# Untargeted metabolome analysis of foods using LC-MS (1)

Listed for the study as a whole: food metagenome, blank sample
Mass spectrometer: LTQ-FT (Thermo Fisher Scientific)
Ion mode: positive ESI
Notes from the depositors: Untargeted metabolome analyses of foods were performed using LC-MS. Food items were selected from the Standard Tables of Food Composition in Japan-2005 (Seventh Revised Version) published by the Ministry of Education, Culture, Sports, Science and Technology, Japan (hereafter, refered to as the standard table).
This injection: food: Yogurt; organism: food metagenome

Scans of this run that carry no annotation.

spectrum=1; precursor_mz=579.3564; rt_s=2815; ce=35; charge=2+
m/e|abundance
260.2258|60
449.8460|39
470.3594|673
471.5012|35
478.3726|134
492.4619|46
497.7629|34
506.3997|645
570.4756|98
680.4754|82
688.4697|984
689.4562|79
898.5237|367
899.6094|56
1011.5889|1000
1012.5916|182

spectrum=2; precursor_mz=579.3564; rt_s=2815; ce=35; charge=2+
m/e|abundance
260.1151|63
449.9419|60
470.3365|808
471.5034|187
478.3401|140
492.5364|44
498.0676|41
506.5412|841
570.6424|218
680.4272|74
688.4403|985
689.4415|326
785.3266|43
898.6004|342
899.6392|101
930.6154|30
1011.5945|1000
1012.6324|459
1013.6594|44

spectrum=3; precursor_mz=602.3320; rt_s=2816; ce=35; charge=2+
m/e|abundance
471.4532|34
480.2781|167
498.9322|30
522.8414|38
527.9751|88
536.8200|1000
593.4637|38
741.5417|53
812.5053|94
959.5534|249

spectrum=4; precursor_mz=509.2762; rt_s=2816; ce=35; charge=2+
m/e|abundance
186.9987|36
230.9781|65
318.1088|98
333.2557|104
378.1458|347
429.7825|41
434.6909|806
443.7007|603
475.2082|75
500.2778|118
543.3041|120
640.4683|1000
700.3978|524
769.4172|51
787.5296|124
886.5818|401

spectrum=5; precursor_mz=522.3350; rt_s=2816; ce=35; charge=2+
m/e|abundance
260.2282|62
364.3668|47
392.8331|31
449.3508|238
470.3098|466
513.4684|126
574.4236|552
575.4367|41
680.4293|67
784.5508|279
897.6032|1000
898.6694|103

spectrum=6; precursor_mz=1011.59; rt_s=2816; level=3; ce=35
m/e|abundance
330.1105|30
478.6141|60
506.3209|43
523.4857|35
533.9501|39
551.4078|66
591.4482|106
631.4806|52
632.2045|36
648.3611|55
654.3549|53
688.5685|167
744.5383|96
761.6951|60
783.7972|50
784.5623|55
801.5781|442
881.9254|162
897.6947|59
898.5562|492
909.6748|37
966.1023|85
966.8291|70
967.5688|34
976.5524|68
983.7762|549
993.5447|204
994.7012|1000

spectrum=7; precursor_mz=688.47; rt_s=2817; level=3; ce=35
m/e|abundance
251.1235|64
325.3019|39
347.0923|55
364.5190|78
365.3449|200
392.3019|99
410.0667|46
421.2661|49
438.3595|87
450.3426|73
461.4277|198
478.3179|1000
546.4117|61
575.3925|292
619.4388|79
643.3913|66
653.4180|115
660.5074|474
670.8383|173
671.4630|539

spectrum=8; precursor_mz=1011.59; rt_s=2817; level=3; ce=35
m/e|abundance
478.3337|38
534.1418|42
563.4486|55
574.2520|30
688.3608|106
744.5388|57
756.6545|33
761.4058|61
773.7219|32
783.9099|52
784.6539|90
801.0813|72
801.7510|226
869.6776|32
881.6833|56
898.6434|225
966.9597|65
983.6992|384
993.7754|232
994.7368|1000

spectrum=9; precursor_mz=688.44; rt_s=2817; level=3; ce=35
m/e|abundance
251.0601|57
347.2830|57
364.6003|34
365.3195|102
392.4136|67
438.3981|46
450.3908|54
461.3520|111
478.3356|1000
546.2927|59
575.4385|236
653.4924|103
660.5034|409
670.4633|172
671.5546|395

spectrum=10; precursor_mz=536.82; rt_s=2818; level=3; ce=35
m/e|abundance
339.2598|47
398.3084|36
405.4263|47
413.9357|214
416.2709|102
431.6863|39
439.7642|68
448.3774|324
449.2360|39
453.8550|85
458.7789|189
462.4521|246
463.3277|86
466.2821|63
471.4032|991
472.8550|125
480.2846|709
481.3787|142
498.8817|884
501.4011|55
513.5229|92
514.3964|152
519.3437|130
522.9293|1000
527.9180|820

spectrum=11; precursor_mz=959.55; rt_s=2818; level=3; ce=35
m/e|abundance
811.4642|34
812.5001|92
914.8556|58
931.6445|1000
942.3904|106

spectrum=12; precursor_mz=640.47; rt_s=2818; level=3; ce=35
m/e|abundance
297.3392|105
323.2448|579
366.1229|156
409.9557|204
411.9968|51
462.7810|67
463.7954|301
474.4067|64
479.4218|154
481.3656|221
491.2987|831
508.9297|74
509.5574|1000
527.8036|86
531.4507|78
543.2629|277
559.5091|92
605.4973|117
622.3389|621

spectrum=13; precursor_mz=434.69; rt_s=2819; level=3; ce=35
m/e|abundance
154.9640|35
226.2164|82
230.9300|69
231.5866|64
234.4330|30
251.1726|197
369.2766|79
376.7318|188
378.2867|32
379.5113|185
385.2150|1000
420.8248|268

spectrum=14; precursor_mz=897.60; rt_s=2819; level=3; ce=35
m/e|abundance
364.4360|64
392.3832|42
421.2856|34
461.3929|70
476.9929|59
489.2804|31
534.4362|78
550.3167|30
574.4112|177
619.8352|79
647.5490|263
659.5356|133
664.5958|74
669.4910|65
687.5599|630
715.8346|40
755.4788|43
756.5721|110
760.6337|56
784.5605|901
852.5643|92
853.6966|48
869.5963|1000
879.6868|299

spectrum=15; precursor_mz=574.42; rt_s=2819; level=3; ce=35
m/e|abundance
207.2912|35
250.9958|160
324.0922|110
346.4713|57
364.2310|359
374.2061|95
376.2865|61
392.4443|39
432.3594|134
460.7963|51
461.4155|500
489.4368|74
505.4412|303
529.3428|124
530.6970|58
546.4518|1000
547.2581|42
556.3966|569

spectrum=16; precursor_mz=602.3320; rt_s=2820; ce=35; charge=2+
m/e|abundance
480.2939|182
498.9761|30
522.9008|36
527.9291|81
536.8354|1000
591.4214|32
593.3978|53
741.5594|68
812.5416|73
959.5297|233

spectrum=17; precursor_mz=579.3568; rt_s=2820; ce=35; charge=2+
m/e|abundance
260.1596|71
449.7324|63
470.3289|710
478.3737|86
492.3558|66
506.3863|811
570.3329|101
680.4468|93
688.4243|1000
689.5541|87
898.5295|333
899.6826|48
1011.6150|981
1012.6716|155

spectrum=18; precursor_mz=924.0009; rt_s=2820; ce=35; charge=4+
m/e|abundance
640.4477|151
787.4862|41
794.6440|178
844.7388|38
866.7855|54
886.8635|688
887.7375|54
891.3724|275
969.7636|210
1018.7818|1000
1126.1484|33
1149.2021|30
1312.6409|37
1951.9489|41
1956.7030|38
1960.3583|37
1961.7147|73
1968.1879|61
1986.6576|73
1998.0662|51

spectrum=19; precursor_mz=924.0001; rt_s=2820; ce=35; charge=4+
m/e|abundance
640.5396|61
794.7169|200
866.7717|33
886.9034|163
891.3351|126
969.6866|88
1018.7503|306
1845.5071|72
1898.5092|79
1906.3453|31
1933.2043|77
1941.9535|47
1953.3365|102
1958.6696|38
1959.9110|164
1967.8292|45
1970.5526|84
1971.2784|113
1982.2123|171
1985.0695|190
1988.5900|61
1990.5248|37
1992.3300|1000
1994.6747|67
1997.6447|173
1998.5422|165

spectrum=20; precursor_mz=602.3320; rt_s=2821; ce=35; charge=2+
m/e|abundance
480.4197|148
523.1445|39
528.1694|62
537.0153|1000
593.3742|46
741.4482|46
812.5259|67
959.5615|177
960.6401|66

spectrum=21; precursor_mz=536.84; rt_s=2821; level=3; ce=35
m/e|abundance
339.1851|50
406.6519|49
413.8570|221
416.3315|67
422.9343|39
439.8881|31
448.4128|407
453.7250|106
457.4510|50
458.8204|193
462.3692|310
463.2754|111
471.3983|935
472.7755|139
480.3849|448
481.1888|56
498.9241|711
501.3787|74
505.2167|45
514.1938|227
518.7302|35
519.4193|68
522.8572|1000
527.9228|843

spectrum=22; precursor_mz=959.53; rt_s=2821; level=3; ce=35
m/e|abundance
812.5942|89
828.6135|31
931.5404|1000
942.6425|74

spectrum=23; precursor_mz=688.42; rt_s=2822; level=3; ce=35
m/e|abundance
251.2124|99
325.3132|45
347.2762|113
364.2350|44
365.2554|218
392.2158|59
438.4478|78
450.2911|46
461.3864|203
478.3951|1000
546.3874|76
557.1506|49
575.3678|270
636.4590|39
643.4430|35
653.2416|75
660.4606|557
670.7369|292
671.4521|484

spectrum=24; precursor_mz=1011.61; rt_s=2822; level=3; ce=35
m/e|abundance
347.0464|36
534.3110|38
551.2952|34
591.5497|51
631.2024|91
688.4623|118
743.2672|36
761.4824|112
773.6793|32
778.3840|31
783.6807|37
784.6122|51
801.6445|636
881.5782|60
898.6238|356
949.4258|36
966.4672|88
976.6980|127
983.8054|515
993.8815|373
994.6786|1000

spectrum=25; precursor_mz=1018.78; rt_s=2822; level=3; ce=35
m/e|abundance
347.0454|49
478.5384|115
756.2003|49
757.3473|70
847.5553|55
893.0338|55
894.2913|144
905.0499|67
916.6776|69
920.1167|119
925.8610|87
933.9491|237
939.5026|60
942.9662|98
948.6017|203
949.2675|80
950.6432|87
960.6265|63
963.9778|196
969.7444|1000
970.7703|65
981.0632|225
983.2163|53
986.3368|91
998.0327|85
1001.3915|48
1003.7803|184
1006.8107|58

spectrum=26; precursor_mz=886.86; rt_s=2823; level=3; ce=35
m/e|abundance
323.1913|64
366.5068|35
392.2875|259
470.1910|37
491.2377|428
699.3638|65
714.4678|40
794.4683|324
830.3975|371
833.9488|231
844.4146|58
845.1642|170
846.5443|36
850.1954|34
861.9742|1000
862.8124|101
873.0932|53
875.7852|280

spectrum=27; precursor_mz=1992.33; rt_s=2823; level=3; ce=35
m/e|abundance
1820.9343|82
1893.3120|67
1897.2354|72
1915.9902|78
1919.9321|458
1920.7722|81
1924.4045|39
1930.1138|35
1931.3169|110
1945.2756|46
1949.5515|48
1952.4417|56
1954.5291|89
1955.7576|108
1957.4597|108
1959.6304|61
1960.8372|54
1965.5940|35
1971.0291|57
1973.0310|236
1973.8269|75
1976.7666|278
1982.6897|68
1983.3079|91
1984.2551|54
1985.2100|326
1986.0845|1000
1988.7085|343

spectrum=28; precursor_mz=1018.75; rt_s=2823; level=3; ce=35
m/e|abundance
365.1228|168
399.4470|152
847.8020|562
897.3164|483
920.1300|1000
943.0144|786
948.6511|438
969.5875|879

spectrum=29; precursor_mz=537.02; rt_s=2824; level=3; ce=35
m/e|abundance
339.3649|64
398.1640|30
413.9994|246
416.5328|164
439.8799|71
448.3549|285
453.7477|30
454.3970|31
458.9484|104
459.6034|35
462.3802|249
463.3325|40
463.9448|35
467.0670|42
471.5452|761
472.8774|104
480.3776|381
481.7304|60
499.0919|885
501.5643|118
514.2845|180
515.1008|47
519.0430|57
519.8943|49
523.0563|1000
528.0450|825

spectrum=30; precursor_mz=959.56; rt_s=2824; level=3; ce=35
m/e|abundance
812.3742|75
931.5738|1000
942.4632|137

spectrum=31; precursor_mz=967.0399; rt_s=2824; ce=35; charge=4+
m/e|abundance
547.9037|69
731.0301|78
742.4076|99
867.9451|85
872.6705|86
898.6912|115
905.6589|546
909.7222|179
924.6848|472
937.9226|775
990.3874|79
1042.2366|695
1061.1799|99
1094.7438|190
1142.5465|685
1151.8247|171
1203.3976|237
1212.6565|1000
1250.2615|77
1301.1586|60
1301.7906|97
1358.0156|166
1386.5316|156
1892.8707|88
1921.8776|104
1969.3718|286
1975.1385|59
1989.3831|196

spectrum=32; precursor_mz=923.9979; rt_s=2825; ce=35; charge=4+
m/e|abundance
640.4612|139
787.4650|45
794.6098|218
844.9150|41
862.1600|62
866.5983|58
886.8748|762
891.4218|311
969.6875|238
1018.7532|1000
1126.1387|54
1312.6278|44
1982.5999|111

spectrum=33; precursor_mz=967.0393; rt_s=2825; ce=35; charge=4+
m/e|abundance
742.5477|92
802.6890|101
868.1238|120
898.7861|94
905.7650|505
909.8701|197
924.7905|367
938.0518|743
990.2112|231
993.3083|61
1042.3188|622
1061.6221|65
1094.6870|131
1142.6469|901
1151.7789|167
1152.7117|71
1203.2814|170
1204.0583|69
1212.1791|53
1212.7864|1000
1250.4312|67
1301.1516|60
1301.8055|64
1358.1804|116
1386.1874|87
1387.0310|149
1978.9475|121
1994.3884|127

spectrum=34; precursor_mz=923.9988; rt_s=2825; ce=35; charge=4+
m/e|abundance
640.4280|88
794.7723|220
861.9790|90
886.8013|834
891.4637|200
969.6828|206
1018.7070|1000
1191.4250|88
1838.6427|251
1866.7008|155
1896.5555|87
1900.4729|204
1903.8658|143
1916.9080|112
1925.4760|184
1929.5720|120
1949.8407|97
1952.0129|114
1955.9498|200
1958.3186|851
1963.9117|390
1965.4456|85
1967.2469|411
1970.3801|89
1977.5409|177
1979.2831|213
1994.3943|95
1995.4855|118

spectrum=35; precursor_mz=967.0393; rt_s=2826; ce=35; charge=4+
m/e|abundance
867.9734|264
905.5932|296
937.7219|690
990.2114|232
1042.1462|280
1142.5215|944
1151.8281|169
1212.5264|695
1386.5441|211
1780.4999|157
1814.6091|330
1893.2405|197
1912.1331|167
1921.0374|404
1937.1881|351
1939.7953|325
1953.2815|1000
1958.7892|694
1962.1364|839
1970.3684|309
1972.5997|283
1976.2491|269
1977.6437|750
1979.4231|655
1983.9955|289
1987.4799|500
1995.2972|201
1996.8207|214

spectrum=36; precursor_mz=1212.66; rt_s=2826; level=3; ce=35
m/e|abundance
644.6509|124
783.1074|123
864.6055|145
893.7587|116
898.4783|135
921.5594|227
979.5884|276
1042.3003|116
1072.3992|107
1074.6572|253
1090.9183|148
1093.4773|106
1115.3735|198
1130.8726|301
1133.1185|322
1137.3298|299
1138.6771|548
1139.6821|140
1142.6334|468
1153.1274|219
1157.9858|156
1165.1086|219
1171.2539|212
1174.6765|248
1189.2544|115
1191.3708|1000
1192.2771|147
1193.5984|196

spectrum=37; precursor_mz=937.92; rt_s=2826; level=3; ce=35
m/e|abundance
310.3841|35
324.0093|50
337.3532|60
432.9224|162
495.1293|37
543.8881|60
621.9039|45
622.6839|107
624.9612|114
672.5422|32
713.8717|68
746.6179|322
762.1412|32
781.6148|99
802.3705|624
804.2654|101
807.1956|172
836.8318|214
880.7780|40
882.7061|87
886.8417|91
905.6668|1000
909.8217|421
911.1744|111
921.9501|55
924.4861|278

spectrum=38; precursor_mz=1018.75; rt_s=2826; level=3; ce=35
m/e|abundance
478.4037|68
654.6650|37
674.1237|58
840.7992|37
842.3309|43
848.3202|80
855.4164|41
865.3198|52
894.2301|183
908.8732|88
911.5846|45
925.9530|87
934.4240|89
938.5946|39
943.1420|71
948.7450|262
952.5150|125
964.2522|158
969.6088|1000
974.7878|54
979.7362|63
980.5619|43
981.3936|37
989.5967|59
991.6702|47
1003.4689|105
1004.0820|70
1007.1296|111

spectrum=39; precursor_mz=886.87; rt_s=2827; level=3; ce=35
m/e|abundance
323.2334|334
392.3701|327
463.0897|38
491.3996|398
568.8505|219
598.6420|33
638.2736|65
764.2446|80
788.7044|184
794.5477|498
827.2130|63
840.7490|112
841.7357|107
844.7851|1000
846.4055|73
850.2453|265
856.4913|84
858.4472|307
862.1542|958
867.2822|55
875.4207|174

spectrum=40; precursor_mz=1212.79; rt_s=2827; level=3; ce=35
m/e|abundance
855.3839|100
893.7448|121
905.0632|86
922.8358|126
936.8409|105
1004.5237|129
1020.8834|124
1054.1093|196
1061.3102|186
1074.6860|153
1124.9199|114
1134.2404|101
1138.8762|999
1142.4015|405
1143.0530|92
1160.9471|153
1162.6140|114
1169.9231|277
1171.6311|544
1175.3158|125
1186.5178|152
1189.4031|89
1191.1323|1000
1191.9762|199
1195.2971|88
1197.7297|93
1198.4045|129
1202.8566|367

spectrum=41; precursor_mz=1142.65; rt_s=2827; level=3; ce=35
m/e|abundance
537.2097|57
600.9553|67
723.5363|73
784.7197|68
952.9238|61
989.7358|57
993.0215|241
1000.2427|130
1013.4375|59
1020.8042|85
1038.5649|53
1042.9502|63
1047.3961|81
1055.3004|54
1057.4386|70
1061.1644|125
1066.2935|149
1074.8345|121
1080.7397|64
1082.5706|222
1095.2725|66
1104.6163|82
1106.9747|62
1114.3967|59
1115.4744|347
1121.3269|1000
1124.2812|66
1127.5193|51

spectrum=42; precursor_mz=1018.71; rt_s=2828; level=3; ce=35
m/e|abundance
893.6028|1000

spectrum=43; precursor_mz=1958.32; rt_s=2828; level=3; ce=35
m/e|abundance
1772.4102|111
1777.5432|73
1810.9875|101
1829.8115|109
1846.5261|175
1864.7700|96
1866.4397|153
1877.0068|75
1887.2068|89
1889.2668|269
1891.2434|1000
1902.7444|235
1903.9438|129
1906.2988|79
1909.2546|157
1910.8438|173
1911.6130|263
1915.0918|150
1920.8220|92
1922.4456|154
1926.3472|231
1930.0383|129
1935.5046|339
1941.8945|316
1949.2239|230
1950.3445|140
1953.0635|458
1954.0591|921

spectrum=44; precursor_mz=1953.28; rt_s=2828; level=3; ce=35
m/e|abundance
1652.4282|62
1762.0608|157
1770.3667|77
1793.9546|266
1807.7488|599
1811.4216|90
1848.1453|53
1854.7666|162
1863.7114|128
1872.0247|115
1875.2451|42
1877.4624|123
1885.0198|68
1888.5913|62
1889.8369|40
1898.1672|51
1911.8977|104
1915.1919|43
1917.7983|102
1921.7161|151
1929.6379|46
1931.7297|313
1934.3340|929
1939.4368|116
1941.0071|477
1941.8911|1000
1950.0513|334
1951.2183|360

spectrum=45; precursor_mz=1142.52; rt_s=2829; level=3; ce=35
m/e|abundance
993.2258|57
1020.8760|467
1030.6659|161
1041.2651|625
1099.8527|303
1111.6785|1000
1121.3816|532

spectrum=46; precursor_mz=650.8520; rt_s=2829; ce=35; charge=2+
m/e|abundance
230.1100|64
300.1559|76
418.2463|39
435.1757|94
463.2419|351
560.3399|52
594.3691|811
689.3295|40
707.4079|973
741.5267|69
838.5309|1000
1001.7088|150
1071.5341|716

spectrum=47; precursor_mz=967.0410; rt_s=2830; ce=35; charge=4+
m/e|abundance
548.2062|67
731.0610|76
742.4172|87
802.7753|121
868.1329|97
898.7369|87
905.6273|386
906.3134|57
909.7313|193
924.8409|454
937.9494|615
990.1399|169
1034.5874|69
1042.2051|584
1061.1194|69
1094.7400|102
1142.5410|554
1151.7405|158
1203.3610|208
1212.6434|1000
1301.3698|84
1357.7618|87
1386.5699|205
1913.5773|203
1955.5255|61
1962.8054|64
1982.6951|56
1997.5592|113

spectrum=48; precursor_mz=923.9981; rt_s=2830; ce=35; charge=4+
m/e|abundance
640.4170|132
787.5331|42
794.6225|171
845.0889|41
862.1564|78
866.6559|68
886.9432|639
891.3429|335
969.7481|219
1018.7732|1000
1126.1750|35
1312.7330|33
1959.0128|42
1968.5497|36
1971.3776|70
1997.9286|43

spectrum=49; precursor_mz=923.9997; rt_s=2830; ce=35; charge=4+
m/e|abundance
886.9290|39
891.4589|39
1018.6184|72
1825.6306|30
1833.2284|33
1900.5094|92
1928.4359|34
1933.5878|43
1962.7716|303
1964.3191|78
1971.9257|45
1975.2145|46
1978.2357|35
1979.1759|34
1981.8621|187
1982.7659|258
1986.0754|99
1987.6400|424
1989.4457|72
1994.3938|1000
1996.7238|82
1999.3527|192

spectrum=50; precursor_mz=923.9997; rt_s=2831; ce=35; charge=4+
m/e|abundance
640.4550|122
787.4732|37
794.7752|169
844.9445|44
862.2991|52
866.6909|53
886.9482|674
888.0547|36
891.4372|343
892.6555|32
969.8593|220
1018.8442|1000
1126.5281|32
1914.0081|57
1955.1936|67
1967.1405|30
1974.2814|33
1975.7844|61
1998.6740|49

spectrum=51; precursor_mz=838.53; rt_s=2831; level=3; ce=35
m/e|abundance
337.2313|64
365.3265|119
577.4446|163
594.4532|1000
609.4212|246
706.4829|32
741.5756|48
821.5252|190
